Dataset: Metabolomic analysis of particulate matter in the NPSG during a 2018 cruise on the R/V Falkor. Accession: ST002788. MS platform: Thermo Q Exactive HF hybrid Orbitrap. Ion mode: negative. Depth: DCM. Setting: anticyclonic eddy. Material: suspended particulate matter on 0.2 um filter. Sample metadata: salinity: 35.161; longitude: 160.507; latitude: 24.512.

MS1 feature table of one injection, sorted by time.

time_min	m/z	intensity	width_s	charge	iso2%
2.62	447.224	1.1e5	11	-	-
2.62	393.213	1.0e5	6	-	-
2.64	60.967	2.7e5	6	-	-
2.64	321.156	9.5e4	17	-	-
2.65	122.966	1.5e5	46	-	-
2.67	82.040	5.4e5	12	-	-
2.67	68.013	4.6e5	8	-	-
2.67	107.043	3.0e5	14	-	-
2.67	329.161	1.6e5	36	-	-
2.67	243.087	1.5e5	40	-	-
2.67	108.056	1.5e5	9	-	-
2.67	96.056	1.2e5	7	-	-
2.67	134.071	1.2e5	12	-	-
2.67	213.113	1.1e5	9	-	-
2.67	205.108	9.9e4	14	-	-
2.67	117.928	8.6e4	5	-	-
2.68	138.066	3.2e5	17	-	-
2.68	124.051	2.8e5	11	-	-
2.68	122.035	2.5e5	8	-	-
2.68	111.019	1.6e5	10	-	-
2.68	101.035	1.1e5	15	-	-
2.68	161.045	1.1e5	12	-	-
2.68	127.075	8.8e4	10	-	-
2.70	61.036	2.2e5	45	-	-
2.70	206.075	9.6e4	14	-	-
2.70	259.155	9.6e4	8	-	-
2.71	136.051	4.5e5	8	-	-
2.71	130.040	4.3e5	6	-	-
2.71	163.062	3.3e5	8	-	-
2.71	133.051	2.5e5	9	-	-
2.71	162.067	1.8e5	14	-	-
2.71	144.056	1.6e5	17	-	-
2.71	198.078	1.5e5	21	-	-
2.71	108.019	1.2e5	14	-	-
2.73	76.990	1.3e5	8	-	-
2.73	125.060	1.1e5	9	-	-
2.74	130.063	1.8e5	14	-	-
2.74	285.135	1.4e5	110	-	-
2.74	214.080	7.4e4	5	-	-
2.76	200.173	1.3e5	18	-	-
2.76	205.160	8.1e4	8	-	-
2.78	96.959	3.4e5	19	-	-
2.78	60.974	2.1e5	14	-	-
2.78	299.114	1.3e5	23	-	-
2.78	189.113	1.3e5	6	-	-
2.79	387.203	1.4e5	5	-	-
2.81	290.133	1.7e5	6	-	-
2.81	247.082	1.2e5	16	-	-
2.81	146.024	7.1e4	11	-	-
2.82	78.918	1.2e5	37	-	-
2.84	99.044	3.1e5	116	-	-
2.84	225.113	1.1e5	8	-	-
2.85	114.935	5.3e5	4	-	-
2.87	124.998	1.4e5	51	-	-
2.87	321.156	1.0e5	6	-	-
2.88	64.000	1.5e5	19	-	-
2.88	103.039	1.3e5	17	-	-
2.88	124.050	1.1e5	7	-	-
2.90	227.341	1.9e5	16	-	-
2.91	331.140	1.4e5	35	-	-
2.91	169.086	1.3e5	21	-	-
2.91	137.940	8.5e4	10	-	-
2.91	293.161	8.1e4	7	-	-
2.93	227.092	1.7e5	103	-	-
2.93	203.056	1.3e5	8	-	-
2.93	215.165	1.2e5	18	-	-
2.94	61.027	2.8e5	21	-	-
2.94	214.080	1.0e5	7	-	-
2.96	65.013	5.1e5	6	-	-
2.96	233.103	4.0e5	102	-	-
2.96	108.019	1.5e5	6	-	-
2.99	60.947	3.3e5	50	-	-
2.99	389.182	1.7e5	130	-	-
3.00	339.904	5.3e5	46	-	-
3.00	60.957	2.4e5	7	-	-
3.00	229.072	6.9e4	7	-	-
3.04	105.045	5.2e5	5	-	-
3.04	171.067	4.2e5	8	-	-
3.04	123.055	4.1e5	9	-	-
3.04	118.040	4.0e5	6	-	-
3.04	150.067	4.0e5	8	-	-
3.04	130.040	3.8e5	14	-	-
3.04	125.035	2.7e5	18	-	-
3.04	162.067	2.5e5	18	-	-
3.04	146.071	2.0e5	10	-	-
3.04	198.078	2.0e5	18	-	-
3.05	60.870	5.3e5	17	-	-
3.05	121.051	3.3e5	15	-	-
3.05	189.077	2.4e5	8	-	-
3.05	84.008	1.7e5	88	-	-
3.05	93.045	1.7e5	17	-	-
3.05	80.011	1.3e5	72	-	-
3.05	158.007	1.0e5	8	-	-
3.07	196.910	6.0e5	14	-	-
3.07	116.933	3.3e5	51	-	-
3.07	227.337	2.0e5	43	-	-
3.07	125.899	1.2e5	11	-	-
3.07	227.201	1.1e5	34	-	-
3.07	239.140	1.0e5	18	-	-
3.07	407.193	8.2e4	8	-	-
